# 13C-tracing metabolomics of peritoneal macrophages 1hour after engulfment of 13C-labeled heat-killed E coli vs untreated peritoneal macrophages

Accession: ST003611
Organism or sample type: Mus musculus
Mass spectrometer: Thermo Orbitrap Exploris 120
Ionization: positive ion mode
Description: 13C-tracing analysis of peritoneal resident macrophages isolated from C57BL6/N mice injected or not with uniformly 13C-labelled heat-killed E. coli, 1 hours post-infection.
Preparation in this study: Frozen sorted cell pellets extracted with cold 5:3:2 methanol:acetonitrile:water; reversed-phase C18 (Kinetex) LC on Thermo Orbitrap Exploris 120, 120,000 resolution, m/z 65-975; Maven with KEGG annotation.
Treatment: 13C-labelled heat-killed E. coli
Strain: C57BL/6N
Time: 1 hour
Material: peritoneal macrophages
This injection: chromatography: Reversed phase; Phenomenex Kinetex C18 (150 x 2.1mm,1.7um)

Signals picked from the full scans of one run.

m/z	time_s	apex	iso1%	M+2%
335.279	143	3.5e5	-	-
398.340	143	3.5e5	18	-
619.863	143	2.0e5	66	-
617.385	143	1.9e5	65	-
336.311	143	1.1e5	-	-
380.337	143	8.7e4	-	-
411.740	143	6.1e4	-	-
97.076	144	1.2e6	-	-
111.092	144	1.2e6	-	-
101.071	144	1.2e6	-	-
101.035	144	8.1e5	-	-
112.087	144	7.8e5	-	-
153.113	144	7.4e5	-	-
140.082	144	6.1e5	-	-
122.071	144	5.8e5	-	-
163.098	144	4.9e5	-	-
99.092	144	4.5e5	-	-
151.098	144	4.1e5	-	-
291.253	144	4.1e5	-	-
138.103	144	3.9e5	-	-
113.108	144	3.5e5	-	-
115.050	144	3.5e5	-	-
136.087	144	3.0e5	-	-
140.118	144	3.0e5	-	-
167.129	144	2.9e5	-	-
95.061	144	2.8e5	-	-
86.080	144	2.8e5	-	-
74.060	144	2.7e5	-	-
129.066	144	2.6e5	-	-
131.082	144	2.5e5	-	-
149.082	144	2.2e5	-	-
109.076	144	2.1e5	-	-
98.072	144	2.1e5	-	-
101.108	144	1.9e5	-	-
142.098	144	1.8e5	-	-
76.039	144	1.8e5	-	-
114.103	144	1.8e5	-	-
115.087	144	1.8e5	-	-
125.107	144	1.7e5	-	-
125.071	144	1.6e5	-	-
194.140	144	1.6e5	-	-
152.118	144	1.5e5	-	-
103.087	144	1.5e5	-	-
70.065	144	1.4e5	-	-
597.849	144	1.4e5	87	-
72.081	144	1.3e5	-	-
154.134	144	1.3e5	-	-
107.061	144	1.2e5	-	-
138.066	144	1.2e5	-	-
150.103	144	1.2e5	-	-
269.209	144	9.8e4	-	-
142.134	144	9.8e4	-	-
181.145	144	9.7e4	-	-
482.813	144	9.7e4	63	-
167.093	144	7.4e4	-	-
206.140	144	6.9e4	-	-
86.060	144	6.6e4	-	-
155.129	144	2.6e5	-	-
321.167	144	2.6e5	-	-
165.113	144	2.2e5	-	-
595.371	144	1.9e5	59	-
575.836	144	1.6e5	60	-
748.619	144	8.4e4	-	-
179.129	144	7.6e4	-	-
147.984	144	6.1e4	-	-
770.567	144	2.4e5	-	-
343.149	144	2.4e5	-	-
456.367	144	2.2e5	-	-
573.358	144	1.6e5	57	-
754.062	144	1.5e5	-	-
765.527	144	1.3e5	-	-
452.354	144	9.2e4	-	-
767.070	144	8.8e4	53	-
460.799	144	8.0e4	-	-
770.062	144	7.9e4	-	-
453.357	144	6.2e4	-	-
573.907	144	1.7e5	55	-
454.361	144	1.5e5	-	-
111.522	144	1.3e5	-	-
553.823	144	1.3e5	75	-
551.345	144	8.0e4	-	-
478.349	144	6.6e4	-	-
235.169	145	1.4e5	-	-
785.086	145	1.0e5	-	-
445.120	145	2.1e5	-	-
571.429	145	1.4e5	66	-
531.810	145	9.7e4	-	-
175.098	145	7.5e4	-	-
810.558	145	7.1e4	-	-
821.626	145	6.0e4	51	-
352.291	145	1.1e6	-	-
731.542	145	3.4e5	-	-
375.120	145	3.0e5	-	-
353.139	145	1.7e5	-	-
772.078	145	1.3e5	-	-
447.347	145	9.0e4	-	-
793.544	145	7.1e4	-	-
815.513	145	7.1e4	-	-
488.367	145	6.3e4	-	-
766.539	146	4.2e5	55	-
371.183	146	2.1e5	-	-
795.575	146	2.0e5	-	-
96.068	146	1.1e5	-	-
353.801	146	1.0e5	-	-
195.174	146	8.9e4	-	-
160.074	146	7.0e4	-	-
467.102	146	3.7e5	34	23
783.069	146	1.4e5	-	-
771.488	146	7.4e4	-	-
446.120	146	6.3e4	-	-
758.062	146	6.2e4	-	-
722.506	146	2.8e5	40	-
771.575	146	1.9e5	-	-
727.462	146	1.4e5	32	-
299.258	146	1.2e5	-	-
727.566	146	1.2e5	-	-
743.574	146	7.5e4	-	-
759.070	146	6.9e4	-	-
798.625	146	6.2e4	-	-
683.435	146	1.6e5	56	27
388.394	146	6.4e4	-	-
678.479	147	3.7e5	34	13
226.951	147	2.2e5	-	-
551.894	147	1.1e5	70	-
456.405	147	8.2e4	-	-
110.522	147	2.3e5	-	-
399.272	147	9.8e4	-	-
788.520	147	8.0e4	-	-
448.291	147	8.0e4	-	-
634.453	147	5.0e5	37	-
639.408	147	2.5e5	35	-
549.416	147	1.2e5	65	-
371.101	147	8.5e4	-	-
355.245	147	7.9e4	-	-
755.066	147	7.4e4	-	-
399.348	147	6.3e4	-	-
854.567	147	6.2e4	-	-
769.558	147	7.5e5	-	-
590.427	147	6.2e5	27	-
726.561	147	5.4e5	-	-
595.382	147	3.4e5	31	-
791.542	147	2.2e5	-	-
385.333	147	2.0e5	-	-
454.374	147	1.2e5	-	-
771.069	147	6.1e4	-	-
546.400	148	5.0e5	35	-
551.356	148	3.6e5	27	-
466.535	148	7.2e4	-	-
99.056	148	1.1e6	-	-
97.076	148	6.4e5	-	-
124.087	148	1.2e6	-	-
101.071	148	8.0e5	-	-
111.092	148	5.5e5	-	-
112.087	148	5.0e5	-	-
507.329	148	4.7e5	29	-
153.113	148	4.5e5	-	-
502.374	148	4.2e5	28	-
151.098	148	2.9e5	-	-
311.126	148	1.5e5	-	-
399.358	148	1.3e5	-	-
137.082	148	8.0e4	-	-
463.303	149	4.9e5	31	-
419.277	149	4.8e5	25	-
458.348	149	3.5e5	31	-
328.321	149	6.0e4	-	-
790.538	149	4.5e5	-	-
414.321	149	3.0e5	-	-
507.272	149	2.8e5	-	-
375.251	149	2.3e5	30	-
214.217	149	1.7e5	-	-
636.424	149	1.6e5	38	-
485.290	149	1.5e5	-	-
110.522	149	1.4e5	-	-
530.348	149	9.8e4	-	-
706.583	149	8.5e4	-	-
498.400	149	6.6e4	-	-
502.317	149	2.2e5	-	-
529.881	149	1.3e5	-	-
370.295	149	1.1e5	-	-
527.403	149	9.1e4	-	-
190.135	150	2.5e5	-	-
459.329	150	1.0e5	-	-
668.469	150	8.2e4	57	-
812.520	150	8.1e4	-	-
87.092	150	1.1e6	-	-
124.087	150	1.0e6	-	-
97.076	150	7.9e5	-	-
111.092	150	7.2e5	-	-
101.071	150	7.1e5	-	-
113.071	150	7.0e5	-	-
112.087	150	5.2e5	-	-
138.103	150	2.9e5	-	-
165.114	150	2.5e5	-	-
410.348	150	2.5e5	21	-
113.108	150	2.5e5	-	-
167.129	150	2.2e5	-	-
169.145	150	1.2e5	-	-
194.140	150	1.1e5	-	-
150.103	150	9.5e4	-	-
154.134	150	9.1e4	-	-
